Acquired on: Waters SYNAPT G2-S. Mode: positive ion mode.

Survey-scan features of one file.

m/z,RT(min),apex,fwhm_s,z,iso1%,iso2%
309.081,2.74,6.4e2,62,-,-,-
201.164,2.80,1.8e3,17,-,-,-
413.175,2.80,1.8e3,29,-,-,-
265.120,2.80,1.7e3,20,-,-,-
161.133,2.80,1.4e3,61,-,-,-
199.148,2.80,1.0e3,42,-,-,-
139.112,2.80,5.4e2,29,-,-,-
365.120,2.88,2.9e3,49,-,-,-
175.076,2.88,1.7e3,32,-,-,-
197.081,2.88,1.3e3,57,-,-,-
215.142,2.88,9.0e2,32,-,-,-
185.132,2.88,8.0e2,45,-,-,-
239.126,2.94,2.6e3,33,-,-,-
223.133,2.94,2.3e3,24,-,-,-
235.095,3.00,2.9e3,24,-,-,-
237.110,3.00,1.2e3,72,-,-,-
327.142,3.00,7.1e2,17,-,-,-
451.160,3.00,6.6e2,25,-,-,-
296.150,3.08,2.9e3,20,-,-,-
323.147,3.08,2.0e3,17,-,-,-
175.148,3.08,1.9e3,20,-,-,-
143.086,3.08,1.3e3,49,-,-,-
307.151,3.08,1.3e3,28,-,-,-
111.081,3.08,1.1e3,25,-,-,-
187.126,3.08,6.6e2,33,-,-,-
332.152,3.13,1.7e3,28,-,-,-
396.167,3.13,1.6e3,37,-,-,-
455.224,3.13,1.3e3,50,-,-,-
217.123,3.13,9.1e2,85,-,-,-
303.086,3.13,5.4e2,45,-,-,-
269.149,3.21,2.8e3,20,-,-,-
469.168,3.21,2.3e3,28,-,-,-
205.086,3.21,2.2e3,17,-,-,-
243.120,3.21,2.2e3,17,-,-,-
251.165,3.21,1.6e3,40,-,-,-
481.217,3.21,1.5e3,25,-,-,-
292.157,3.21,1.3e3,17,-,-,-
109.101,3.21,1.2e3,62,-,-,-
219.175,3.21,1.2e3,85,-,-,-
159.081,3.21,8.8e2,42,-,-,-
141.070,3.21,7.4e2,35,-,-,-
301.072,3.21,7.3e2,32,-,-,-
407.128,3.27,2.6e3,45,-,-,-
180.102,3.27,2.3e3,37,-,-,-
151.039,3.27,2.2e3,25,-,-,-
411.161,3.27,1.5e3,32,-,-,-
249.148,3.35,2.1e3,15,-,-,-
173.133,3.35,2.0e3,15,-,-,-
219.139,3.35,1.7e3,20,-,-,-
288.127,3.35,1.1e3,25,-,-,-
203.143,3.35,6.4e2,57,-,-,-
331.118,3.35,4.2e2,32,-,-,-
130.066,3.41,2.3e3,17,-,-,-
146.060,3.41,1.9e3,17,-,-,-
229.141,3.41,1.9e3,25,-,-,-
273.167,3.41,1.7e3,20,-,-,-
323.157,3.41,1.2e3,28,-,-,-
337.163,3.41,1.2e3,53,-,-,-
259.096,3.41,1.0e3,56,-,-,-
217.084,3.41,9.2e2,28,-,-,-
126.971,3.41,8.9e2,41,-,-,-
132.081,3.41,8.6e2,32,-,-,-
221.154,3.41,7.8e2,113,-,-,-
227.069,3.41,7.8e2,28,-,-,-
149.133,3.41,3.5e2,23,-,-,-
199.022,3.47,2.6e3,32,-,-,-
277.103,3.47,2.2e3,15,-,-,-
287.146,3.47,1.8e3,20,-,-,-
473.198,3.47,1.7e3,25,-,-,-
136.931,3.47,9.8e2,177,-,-,-
371.132,3.47,7.5e2,40,-,-,-
429.185,3.55,2.8e3,28,-,-,-
449.177,3.55,2.4e3,16,-,-,-
233.154,3.55,1.8e3,20,-,-,-
409.183,3.55,1.4e3,23,-,-,-
219.064,3.55,1.2e3,32,-,-,-
285.185,3.55,1.1e3,32,-,-,-
125.096,3.55,8.7e2,57,-,-,-
353.121,3.55,8.3e2,28,-,-,-
273.115,3.55,7.4e2,45,-,-,-
284.131,3.61,2.3e3,20,-,-,-
327.105,3.61,1.6e3,28,-,-,-
447.196,3.61,1.2e3,28,-,-,-
313.109,3.61,9.1e2,57,-,-,-
441.114,3.68,2.8e3,36,-,-,-
225.044,3.68,1.8e3,20,-,-,-
173.096,3.68,1.6e3,21,-,-,-
289.103,3.68,1.4e3,28,-,-,-
181.122,3.68,1.0e3,25,-,-,-
285.131,3.68,5.2e2,32,-,-,-
305.136,3.74,2.6e3,28,-,-,-
287.131,3.74,2.2e3,20,-,-,-
149.060,3.74,1.5e3,16,-,-,-
267.157,3.74,1.4e3,23,-,-,-
209.928,3.74,4.1e2,49,-,-,-
231.101,3.82,2.9e3,20,-,-,-
497.125,3.82,2.6e3,16,-,-,-
209.154,3.82,2.2e3,28,-,-,-
189.092,3.82,2.2e3,20,-,-,-
469.201,3.82,1.9e3,15,-,-,-
203.107,3.82,1.7e3,20,-,-,-
221.117,3.82,1.7e3,15,-,-,-
394.195,3.82,1.6e3,15,-,-,-
173.079,3.82,9.7e2,61,-,-,-
165.127,3.82,8.9e2,20,-,-,-
147.044,3.82,6.5e2,28,-,-,-
295.188,3.88,2.9e3,15,-,-,-
283.152,3.88,1.9e3,25,-,-,-
401.141,3.88,1.1e3,36,-,-,-
333.131,3.88,1.0e3,12,-,-,-
313.161,3.88,1.0e3,20,-,-,-
233.117,3.94,2.7e3,15,-,-,-
263.090,3.94,2.7e3,15,-,-,-
405.114,3.94,2.1e3,23,-,-,-
167.107,3.94,2.0e3,15,-,-,-
421.110,3.94,1.5e3,23,-,-,-
271.151,3.94,1.3e3,33,-,-,-
229.083,3.94,1.1e3,28,-,-,-
195.138,3.94,5.2e2,48,-,-,-
139.112,3.94,3.9e2,28,-,-,-
407.131,4.02,2.5e3,45,-,-,-
443.154,4.02,1.5e3,40,-,-,-
173.132,4.07,2.6e3,16,-,-,-
141.959,4.07,1.2e3,198,-,-,-
343.131,4.07,5.5e2,36,-,-,-
447.164,4.07,5.4e2,33,-,-,-
281.100,4.07,5.0e2,28,-,-,-
421.150,4.07,4.8e2,32,-,-,-
207.111,4.07,3.9e2,23,-,-,-
140.069,4.15,1.9e3,191,-,-,-
399.161,4.15,1.9e3,41,-,-,-
289.104,4.15,1.5e3,21,-,-,-
263.126,4.15,6.8e2,61,-,-,-
154.966,4.15,4.3e2,32,-,-,-
102.013,4.15,2.7e2,40,-,-,-
326.196,4.21,2.0e3,16,-,-,-
431.126,4.21,1.6e3,20,-,-,-
523.252,4.21,1.1e3,28,-,-,-
131.951,4.21,4.3e2,60,-,-,-
179.066,4.21,4.1e2,28,-,-,-
423.126,4.29,2.0e3,35,-,-,-
133.065,4.29,1.8e3,15,-,-,-
548.270,4.29,1.7e3,15,-,-,-
473.235,4.29,1.1e3,23,-,-,-
279.157,4.29,6.3e2,68,-,-,-
411.126,4.29,6.2e2,20,-,-,-
181.932,4.29,3.1e2,32,-,-,-
469.165,4.35,6.1e2,23,-,-,-
179.917,4.35,3.9e2,56,-,-,-
221.079,4.41,2.4e3,23,-,-,-
355.172,4.41,1.5e3,25,-,-,-
221.115,4.41,1.3e3,25,-,-,-
237.110,4.41,8.9e2,20,-,-,-
219.102,4.41,5.7e2,25,-,-,-
398.142,4.41,3.9e2,25,-,-,-
263.067,4.49,2.1e3,45,-,-,-
145.063,4.49,1.2e3,17,-,-,-
217.032,4.49,9.8e2,28,-,-,-
323.146,4.49,9.6e2,25,-,-,-
232.997,4.49,8.7e2,43,-,-,-
199.076,4.54,2.8e3,28,-,-,-
145.102,4.54,2.8e3,25,-,-,-
159.117,4.54,2.8e3,17,-,-,-
147.117,4.54,2.7e3,17,-,-,-
310.086,4.54,2.7e3,8,-,-,-
119.086,4.54,2.7e3,17,-,-,-
202.067,4.54,2.7e3,12,-,-,-
203.070,4.54,2.6e3,20,-,-,-
143.086,4.54,2.5e3,28,-,-,-
205.122,4.54,2.4e3,17,-,-,-
131.086,4.54,2.3e3,17,-,-,-
183.117,4.54,2.2e3,25,-,-,-
409.182,4.54,2.1e3,20,1,19,-
211.111,4.54,2.0e3,32,-,-,-
187.112,4.54,2.0e3,28,-,-,-
132.081,4.54,1.8e3,25,-,-,-
109.101,4.54,1.8e3,17,-,-,-
235.095,4.54,1.6e3,28,-,-,-
189.127,4.54,1.6e3,28,-,-,-
157.101,4.54,1.6e3,17,-,-,-
128.062,4.54,1.5e3,28,-,-,-
159.080,4.54,1.4e3,25,-,-,-
237.148,4.54,1.3e3,20,-,-,-
187.075,4.54,1.3e3,25,-,-,-
141.069,4.54,1.1e3,17,-,-,-
326.082,4.54,1.1e3,20,-,-,-
199.112,4.54,1.1e3,40,-,-,-
171.117,4.54,1.1e3,36,-,-,-
217.123,4.54,1.0e3,53,-,-,-
351.141,4.54,1.0e3,32,-,-,-
207.138,4.54,8.7e2,48,-,-,-
173.096,4.54,8.1e2,33,-,-,-
169.101,4.54,7.9e2,28,-,-,-
297.168,4.54,7.1e2,28,-,-,-
185.132,4.54,5.1e2,53,-,-,-
175.075,4.54,5.0e2,28,-,-,-
453.208,4.62,2.2e3,33,-,-,-
175.112,4.62,1.9e3,20,-,-,-
469.206,4.62,1.5e3,17,-,-,-
233.153,4.62,1.2e3,28,-,-,-
